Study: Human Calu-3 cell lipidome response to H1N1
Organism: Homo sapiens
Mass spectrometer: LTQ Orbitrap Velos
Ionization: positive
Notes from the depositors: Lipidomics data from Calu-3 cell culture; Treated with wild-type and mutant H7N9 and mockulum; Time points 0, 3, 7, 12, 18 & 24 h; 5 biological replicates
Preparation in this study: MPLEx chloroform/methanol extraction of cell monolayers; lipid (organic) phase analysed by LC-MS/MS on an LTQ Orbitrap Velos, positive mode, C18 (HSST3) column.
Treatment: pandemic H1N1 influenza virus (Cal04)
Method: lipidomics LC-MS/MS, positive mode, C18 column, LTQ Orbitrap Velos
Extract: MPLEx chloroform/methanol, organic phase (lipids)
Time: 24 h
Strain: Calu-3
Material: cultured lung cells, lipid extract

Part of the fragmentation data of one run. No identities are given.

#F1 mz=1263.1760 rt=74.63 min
major, 40-100% | 1245.354; 1246.338
moderate, 10-40% | 531.572; 661.640; 667.811; 736.877; 1007.782; 1023.076; 1058.622; 1206.498; 1209.286; 1238.465; 1244.452; 1254.413

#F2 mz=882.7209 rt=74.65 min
major, 40-100% | 184.024
moderate, 10-40% | 864.919
minor, 0-10% | 185.068; 506.501; 598.906; 614.535; 616.614; 625.584; 628.362; 822.930; 824.009; 846.861; 850.716; 865.943

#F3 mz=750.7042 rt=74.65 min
major, 40-100% | 184.071
moderate, 10-40% | 185.075; 186.075
minor, 0-10% | 91.053; 95.085; 107.085; 119.084; 121.100; 124.999; 133.100; 266.279; 292.297; 387.286; 400.992

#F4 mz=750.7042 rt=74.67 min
major, 40-100% | 732.742
moderate, 10-40% | 184.033; 185.011; 185.994; 364.409; 387.330; 390.214; 525.424; 612.416; 690.119; 709.629; 715.482; 719.806; 725.866

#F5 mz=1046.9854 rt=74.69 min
major, 40-100% | 632.676; 633.591; 718.831; 719.809; 746.866; 747.762
moderate, 10-40% | 604.569; 605.729; 631.679; 660.619; 690.539; 720.799; 745.727; 1028.908

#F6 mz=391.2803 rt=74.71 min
major, 40-100% | 148.968; 279.099
moderate, 10-40% | 113.086; 167.056; 261.131
minor, 0-10% | 71.078; 373.284

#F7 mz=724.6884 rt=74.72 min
major, 40-100% | 364.283; 706.610; 707.548
moderate, 10-40% | 361.288; 664.403; 666.347; 681.603
minor, 0-10% | 627.175; 678.382; 688.705; 689.577; 694.845; 701.937; 708.643

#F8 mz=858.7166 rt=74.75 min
major, 40-100% | 184.021
moderate, 10-40% | 185.046; 841.233
minor, 0-10% | 186.082; 840.029

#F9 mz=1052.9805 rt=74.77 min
major, 40-100% | 756.646; 1016.949; 1020.889; 1025.181; 1034.770; 1035.707
moderate, 10-40% | 742.540; 773.065; 886.572; 953.110; 994.183; 1006.265; 1008.146; 1010.989

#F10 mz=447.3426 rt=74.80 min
major, 40-100% | 141.114; 289.122
moderate, 10-40% | 99.076; 307.162; 429.382
minor, 0-10% | 148.982; 387.155; 389.230; 406.260; 430.416

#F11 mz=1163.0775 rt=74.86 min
major, 40-100% | 861.900; 917.899
moderate, 10-40% | 653.573; 806.817; 890.045; 941.046; 1010.071; 1102.871; 1127.166; 1134.727; 1145.199; 1145.826; 1152.242; 1161.267

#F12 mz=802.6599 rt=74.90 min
major, 40-100% | 183.971
minor, 0-10% | 661.651; 690.882; 784.806

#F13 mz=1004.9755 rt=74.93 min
major, 40-100% | 988.080
moderate, 10-40% | 592.698; 620.686; 648.753; 649.724; 704.807; 705.817; 730.845; 731.821; 986.927
minor, 0-10% | 619.651; 621.555; 677.743; 970.110

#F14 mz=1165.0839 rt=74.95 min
major, 40-100% | 862.863; 863.923; 890.949; 891.993; 1146.679
moderate, 10-40% | 266.116; 546.053; 772.579; 973.093; 1083.208; 1089.361; 1106.585; 1107.191; 1119.057

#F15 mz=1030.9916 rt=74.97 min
major, 40-100% | 1013.852
moderate, 10-40% | 648.854; 676.721; 677.791; 703.755; 731.751; 756.997; 757.937; 759.921; 918.132; 995.068; 1012.371
minor, 0-10% | 620.653; 665.688

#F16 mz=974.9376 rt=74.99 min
major, 40-100% | 667.843; 774.232; 850.934; 902.811; 940.305; 956.714; 960.633
moderate, 10-40% | 391.839; 675.441; 864.129; 930.666; 932.734; 939.249; 958.017

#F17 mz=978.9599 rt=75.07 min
major, 40-100% | 184.071; 306.004
moderate, 10-40% | 138.904; 148.087; 323.823; 344.911; 347.782; 435.913; 493.767; 495.188; 510.882; 574.434; 609.416; 690.960

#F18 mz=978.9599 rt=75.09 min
major, 40-100% | 574.613; 677.770; 705.896; 961.266; 962.108
moderate, 10-40% | 650.632; 673.655; 697.671; 719.771; 866.836; 918.700; 919.557; 936.998; 960.539

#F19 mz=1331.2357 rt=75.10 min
major, 40-100% | 1314.800; 1315.422
moderate, 10-40% | 439.454; 832.983; 892.936; 1091.343; 1109.045; 1118.895; 1272.355; 1288.639; 1304.466; 1313.882
minor, 0-10% | 507.550; 1026.104

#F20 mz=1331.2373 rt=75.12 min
major, 40-100% | 1313.537; 1314.455
moderate, 10-40% | 641.875; 706.445; 1013.141; 1054.171; 1067.343; 1148.396; 1219.117; 1232.082; 1271.318; 1286.476; 1288.497; 1315.403

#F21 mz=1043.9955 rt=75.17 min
major, 40-100% | 390.322; 425.141; 742.847; 878.920; 913.959; 969.075; 998.137; 1002.325; 1008.905; 1035.536
moderate, 10-40% | 688.823; 787.605; 1005.224; 1011.282

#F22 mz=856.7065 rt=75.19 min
major, 40-100% | 183.982

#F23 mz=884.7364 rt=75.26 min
major, 40-100% | 183.996
moderate, 10-40% | 866.994; 867.727
minor, 0-10% | 185.122; 424.328; 600.588; 627.420; 743.870; 825.713; 865.998

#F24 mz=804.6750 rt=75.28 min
major, 40-100% | 184.006
minor, 0-10% | 591.602; 692.741; 769.037; 786.893; 787.820

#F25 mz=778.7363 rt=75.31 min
major, 40-100% | 184.071
moderate, 10-40% | 185.075
minor, 0-10% | 186.076; 232.966; 458.926; 552.108; 560.027; 589.534; 603.594; 718.286

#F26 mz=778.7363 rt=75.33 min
major, 40-100% | 184.066; 387.417; 626.569; 700.484; 719.284; 760.713; 769.751
moderate, 10-40% | 185.010; 450.850; 522.466; 690.898; 695.536; 720.865; 734.406

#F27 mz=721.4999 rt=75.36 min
major, 40-100% | 184.021
moderate, 10-40% | 595.479; 661.573; 703.635
minor, 0-10% | 185.048; 295.277; 373.457; 533.543; 580.473; 663.042; 665.532; 684.244; 689.584; 712.686

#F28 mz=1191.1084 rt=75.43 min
major, 40-100% | 889.925
moderate, 10-40% | 616.617; 680.629; 1026.903; 1129.600; 1131.120; 1133.276; 1135.263; 1148.944
minor, 0-10% | 483.437; 917.194; 917.922; 962.235; 1173.017

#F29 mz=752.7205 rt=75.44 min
major, 40-100% | 392.366; 734.776; 735.555
moderate, 10-40% | 361.336; 364.336; 389.290; 390.331; 611.615; 693.904; 709.523
minor, 0-10% | 470.301; 479.468; 692.686; 694.602

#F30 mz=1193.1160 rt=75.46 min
major, 40-100% | 890.933; 891.960; 1175.096
moderate, 10-40% | 808.978; 918.916; 919.978; 1080.884; 1151.393; 1167.420; 1175.844
minor, 0-10% | 889.956; 1075.334; 1134.336; 1150.405

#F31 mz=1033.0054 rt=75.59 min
major, 40-100% | 1016.037
moderate, 10-40% | 620.822; 649.809; 732.710; 733.856; 759.812; 973.027; 998.304; 999.915; 1014.904
minor, 0-10% | 564.622; 648.836; 677.856; 974.855

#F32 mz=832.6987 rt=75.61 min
major, 40-100% | 184.018
moderate, 10-40% | 185.182; 355.187; 772.700; 814.597; 815.721
minor, 0-10% | 186.072; 395.478; 535.544; 578.479; 726.885; 755.172; 774.868; 801.889

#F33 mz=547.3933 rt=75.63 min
major, 40-100% | 305.113; 435.244; 530.422
moderate, 10-40% | 323.195; 529.562
minor, 0-10% | 193.056; 416.655; 417.401; 487.328; 489.329; 539.143

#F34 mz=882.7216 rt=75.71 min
major, 40-100% | 183.995
moderate, 10-40% | 616.372; 823.787
minor, 0-10% | 502.265; 506.438; 600.540; 601.539; 614.678; 625.621; 627.670; 642.603; 822.814; 864.156; 865.032

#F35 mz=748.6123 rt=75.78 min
major, 40-100% | 183.993
moderate, 10-40% | 364.323; 730.685
minor, 0-10% | 184.985; 385.254; 607.711; 688.554; 690.314; 729.990; 731.576

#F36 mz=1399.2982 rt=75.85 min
major, 40-100% | 1383.393
moderate, 10-40% | 341.322; 664.757; 886.970; 918.934; 956.056; 1053.097; 1228.204; 1258.346; 1301.330; 1327.572; 1369.951; 1379.622; 1381.570

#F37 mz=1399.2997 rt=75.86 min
major, 40-100% | 1344.493; 1382.445
moderate, 10-40% | 367.344; 517.523; 537.547; 583.526; 709.713; 749.944; 817.939; 1072.080; 1172.236; 1288.329; 1339.675; 1367.498

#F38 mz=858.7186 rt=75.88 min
major, 40-100% | 184.007
minor, 0-10% | 185.009; 186.079; 594.507; 840.453; 841.615

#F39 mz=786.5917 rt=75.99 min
major, 40-100% | 184.007
moderate, 10-40% | 768.691
minor, 0-10% | 185.202; 474.388; 522.609; 763.228; 763.872; 769.580

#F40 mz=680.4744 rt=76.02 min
major, 40-100% | 624.431; 662.542; 663.496
moderate, 10-40% | 380.266; 568.316; 620.455; 622.460; 645.483
minor, 0-10% | 398.456; 539.510; 596.220; 608.341; 636.364; 671.706

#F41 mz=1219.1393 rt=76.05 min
major, 40-100% | 917.923
moderate, 10-40% | 633.177; 817.671; 857.162; 879.564; 889.930; 1109.906; 1171.573; 1176.505; 1177.266; 1201.389; 1202.289
minor, 0-10% | 911.719; 966.063

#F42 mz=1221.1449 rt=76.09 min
major, 40-100% | 919.111; 920.086
moderate, 10-40% | 779.672; 1090.132; 1161.169; 1193.287; 1201.123; 1204.218; 1205.389
minor, 0-10% | 390.375; 575.668; 817.861; 917.786; 1188.813

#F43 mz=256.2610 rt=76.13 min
major, 40-100% | 238.127; 239.113
moderate, 10-40% | 196.104; 198.234; 214.096; 220.202; 221.185
minor, 0-10% | 122.996; 135.170; 158.185; 167.042; 179.046; 181.121; 186.196

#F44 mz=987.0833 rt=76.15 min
major, 40-100% | 687.636; 969.964
moderate, 10-40% | 603.539
minor, 0-10% | 423.944; 631.577; 685.663; 689.558; 713.816; 825.868; 832.594; 950.876; 951.785; 968.219; 970.718

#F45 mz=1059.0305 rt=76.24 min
major, 40-100% | 1059.040
moderate, 10-40% | 928.716; 1021.736; 1024.150
minor, 0-10% | 675.856; 752.697; 794.859; 947.450; 956.918; 996.903; 999.747; 1015.150; 1030.038; 1041.485

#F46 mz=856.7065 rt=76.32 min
major, 40-100% | 183.995
minor, 0-10% | 588.393

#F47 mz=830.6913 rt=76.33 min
major, 40-100% | 183.984

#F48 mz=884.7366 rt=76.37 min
major, 40-100% | 184.009
minor, 0-10% | 504.472; 508.547; 599.586; 600.679; 601.680; 772.747; 824.816; 866.081; 866.956; 867.807

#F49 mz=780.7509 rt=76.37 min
major, 40-100% | 146.980; 184.072; 266.985; 620.878; 702.510
moderate, 10-40% | 121.899; 273.235; 282.194; 288.873; 304.323; 720.173

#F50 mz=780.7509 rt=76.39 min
major, 40-100% | 721.641; 762.639; 763.665
moderate, 10-40% | 392.341; 449.494; 597.632; 621.714; 720.556; 722.761; 737.818; 751.744; 755.942
minor, 0-10% | 263.286; 548.701

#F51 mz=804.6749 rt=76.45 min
major, 40-100% | 184.015
minor, 0-10% | 591.406; 786.938; 787.711

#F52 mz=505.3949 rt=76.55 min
major, 40-100% | 447.307; 487.332; 488.349
moderate, 10-40% | 429.401; 445.302; 446.117; 469.479; 496.181; 496.976
minor, 0-10% | 379.353; 417.306; 428.342; 448.237; 462.421

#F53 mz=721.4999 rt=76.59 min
major, 40-100% | 183.997
moderate, 10-40% | 702.942; 703.601; 704.517
minor, 0-10% | 185.094; 635.226; 661.643; 662.699; 677.343; 680.473

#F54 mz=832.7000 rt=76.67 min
major, 40-100% | 184.007
moderate, 10-40% | 185.116; 814.366; 815.323
minor, 0-10% | 186.032; 303.380; 355.112; 424.453; 503.254; 594.587; 668.729; 745.591; 772.613; 806.938

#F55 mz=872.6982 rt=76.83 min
major, 40-100% | 183.998
moderate, 10-40% | 464.363; 813.642; 854.716; 855.571
minor, 0-10% | 492.548; 575.457; 599.836; 687.588; 809.971; 812.504; 838.046; 838.932; 849.199

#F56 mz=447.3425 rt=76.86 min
major, 40-100% | 141.062; 289.206
moderate, 10-40% | 307.132; 429.454
minor, 0-10% | 148.923; 387.251; 389.200; 430.322

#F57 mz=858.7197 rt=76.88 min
major, 40-100% | 184.016
minor, 0-10% | 184.993; 594.667; 840.778; 841.682

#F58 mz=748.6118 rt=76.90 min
major, 40-100% | 183.968
moderate, 10-40% | 364.292; 730.629
minor, 0-10% | 185.032; 385.297; 563.624; 607.549; 690.237; 705.507; 731.649

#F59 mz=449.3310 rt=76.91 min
major, 40-100% | 431.437
moderate, 10-40% | 141.123; 291.200; 389.320; 391.280; 403.459; 405.172; 432.383
minor, 0-10% | 142.118; 289.355; 290.225; 309.207; 347.199; 413.295

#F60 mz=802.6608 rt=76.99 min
major, 40-100% | 184.007
minor, 0-10% | 742.365; 759.348; 766.277; 784.594; 785.843

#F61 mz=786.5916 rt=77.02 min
major, 40-100% | 184.107
moderate, 10-40% | 768.641
minor, 0-10% | 522.463; 603.560; 701.170; 726.696; 727.562; 750.550

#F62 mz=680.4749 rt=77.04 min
major, 40-100% | 624.419; 662.640; 663.517
moderate, 10-40% | 518.340; 537.434; 567.123; 603.375; 619.806; 622.524; 634.417; 636.401
minor, 0-10% | 483.804; 568.618; 650.886

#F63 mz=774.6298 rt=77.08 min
major, 40-100% | 184.009
moderate, 10-40% | 756.750
minor, 0-10% | 714.764; 731.643; 757.670

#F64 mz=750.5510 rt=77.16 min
major, 40-100% | 184.017; 364.321; 387.408; 390.381; 732.645
moderate, 10-40% | 185.085; 361.291; 691.914; 692.758; 706.761; 707.581; 714.940; 731.854; 733.471

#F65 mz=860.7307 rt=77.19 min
major, 40-100% | 184.027
moderate, 10-40% | 184.999; 186.203; 842.796; 843.854
minor, 0-10% | 374.223; 462.746; 561.260; 675.600; 719.874; 741.968; 801.126; 815.346; 822.647

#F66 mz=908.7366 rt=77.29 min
major, 40-100% | 848.629; 849.781
moderate, 10-40% | 184.043; 607.641; 625.645; 626.607; 890.847
minor, 0-10% | 355.146; 431.079; 635.738; 642.576; 723.553; 796.997; 892.199

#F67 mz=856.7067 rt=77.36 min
major, 40-100% | 184.034

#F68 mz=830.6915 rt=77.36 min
major, 40-100% | 184.032

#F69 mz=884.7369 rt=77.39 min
major, 40-100% | 183.964
minor, 0-10% | 602.615; 824.666

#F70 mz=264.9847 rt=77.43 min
major, 40-100% | 247.169
moderate, 10-40% | 180.886; 205.037; 206.971; 229.247
minor, 0-10% | 149.178; 167.189; 177.155; 209.115; 219.118; 221.171; 223.074; 246.210; 248.061

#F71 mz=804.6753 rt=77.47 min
major, 40-100% | 184.062
moderate, 10-40% | 786.781
minor, 0-10% | 591.542; 744.753; 787.711

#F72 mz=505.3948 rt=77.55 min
major, 40-100% | 487.369; 488.274
moderate, 10-40% | 445.133; 447.264; 463.323; 469.445; 497.049
minor, 0-10% | 411.343; 428.250; 445.934; 448.268; 460.860; 462.061; 464.221

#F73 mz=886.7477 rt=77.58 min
major, 40-100% | 183.985; 868.731
moderate, 10-40% | 185.128; 826.768; 869.754
minor, 0-10% | 504.346; 603.309; 604.489; 629.598; 801.801; 828.251; 832.315; 842.076; 850.696

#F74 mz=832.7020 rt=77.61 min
major, 40-100% | 183.993
moderate, 10-40% | 185.025; 815.720
minor, 0-10% | 186.051; 355.029; 577.190; 745.525; 772.754; 773.735; 815.110

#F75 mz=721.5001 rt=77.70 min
major, 40-100% | 184.071
moderate, 10-40% | 133.084; 185.075
minor, 0-10% | 186.075; 247.203; 291.228

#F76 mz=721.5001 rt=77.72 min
major, 40-100% | 705.564
moderate, 10-40% | 184.049; 704.502
minor, 0-10% | 185.011; 364.258; 579.397; 661.467; 662.284; 663.619

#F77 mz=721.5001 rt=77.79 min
major, 40-100% | 184.018
moderate, 10-40% | 661.594; 703.524; 704.492
minor, 0-10% | 185.026; 482.290; 641.388; 658.589; 660.973; 662.890; 663.679; 677.425; 678.589; 712.484

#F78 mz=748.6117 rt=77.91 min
major, 40-100% | 184.026
moderate, 10-40% | 364.296; 730.372
minor, 0-10% | 184.913; 385.354; 563.695; 607.700; 690.300; 731.086; 731.819

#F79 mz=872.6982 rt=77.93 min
major, 40-100% | 183.989
moderate, 10-40% | 813.629; 854.774; 855.782
minor, 0-10% | 492.441; 575.676; 599.781; 601.570; 812.687; 814.651; 828.502; 836.834; 837.900; 846.679

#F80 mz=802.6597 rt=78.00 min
major, 40-100% | 184.026
minor, 0-10% | 743.340; 759.663; 784.588; 785.455

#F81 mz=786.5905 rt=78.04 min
major, 40-100% | 184.025
moderate, 10-40% | 768.636
minor, 0-10% | 502.460; 726.608; 727.477; 750.433; 756.875; 769.570

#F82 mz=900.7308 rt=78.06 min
major, 40-100% | 183.962; 601.581; 603.622; 841.715; 883.704
moderate, 10-40% | 840.780; 865.876; 872.154; 881.842; 882.826
minor, 0-10% | 518.462; 577.795; 715.746; 797.866

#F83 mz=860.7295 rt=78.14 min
major, 40-100% | 184.030
moderate, 10-40% | 185.044; 186.103; 842.563; 843.513
minor, 0-10% | 563.620; 675.746; 719.741; 773.550; 800.958; 802.009; 818.579; 823.977; 828.591

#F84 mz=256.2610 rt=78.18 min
major, 40-100% | 238.155; 239.177
moderate, 10-40% | 196.114; 197.065; 214.135; 221.151
minor, 0-10% | 138.023; 156.120; 157.079; 176.108; 198.185; 211.147; 215.176; 220.164

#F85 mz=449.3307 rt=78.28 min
major, 40-100% | 389.003; 391.147; 431.369
moderate, 10-40% | 290.320; 291.259; 349.811; 361.392; 404.875; 406.227; 413.419; 432.325; 440.937
minor, 0-10% | 142.188; 309.324

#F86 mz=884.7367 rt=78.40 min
major, 40-100% | 183.974
minor, 0-10% | 184.987; 701.680; 824.661; 866.889

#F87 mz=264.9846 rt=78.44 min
major, 40-100% | 247.188
moderate, 10-40% | 149.115; 181.097; 205.156; 207.080; 229.227
minor, 0-10% | 109.138; 139.117; 191.167; 209.178; 219.186; 223.095; 246.275; 248.176

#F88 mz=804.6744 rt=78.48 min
major, 40-100% | 184.021
moderate, 10-40% | 787.480
minor, 0-10% | 185.114; 520.531; 566.544; 591.461; 663.563; 744.774; 746.666; 774.793; 786.497

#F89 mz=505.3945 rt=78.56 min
major, 40-100% | 487.335
moderate, 10-40% | 445.252; 446.232; 447.264; 488.361; 496.386; 497.197
minor, 0-10% | 411.447; 429.342; 431.357; 459.509; 460.664; 463.370; 469.365

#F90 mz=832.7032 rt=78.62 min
major, 40-100% | 184.036
moderate, 10-40% | 185.010
minor, 0-10% | 647.563; 745.483; 804.990; 814.720

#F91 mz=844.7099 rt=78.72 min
major, 40-100% | 184.039
moderate, 10-40% | 464.423; 785.812; 826.815; 827.507
minor, 0-10% | 465.279; 490.538; 561.242; 659.719; 746.225; 760.605; 802.768; 835.624; 836.348
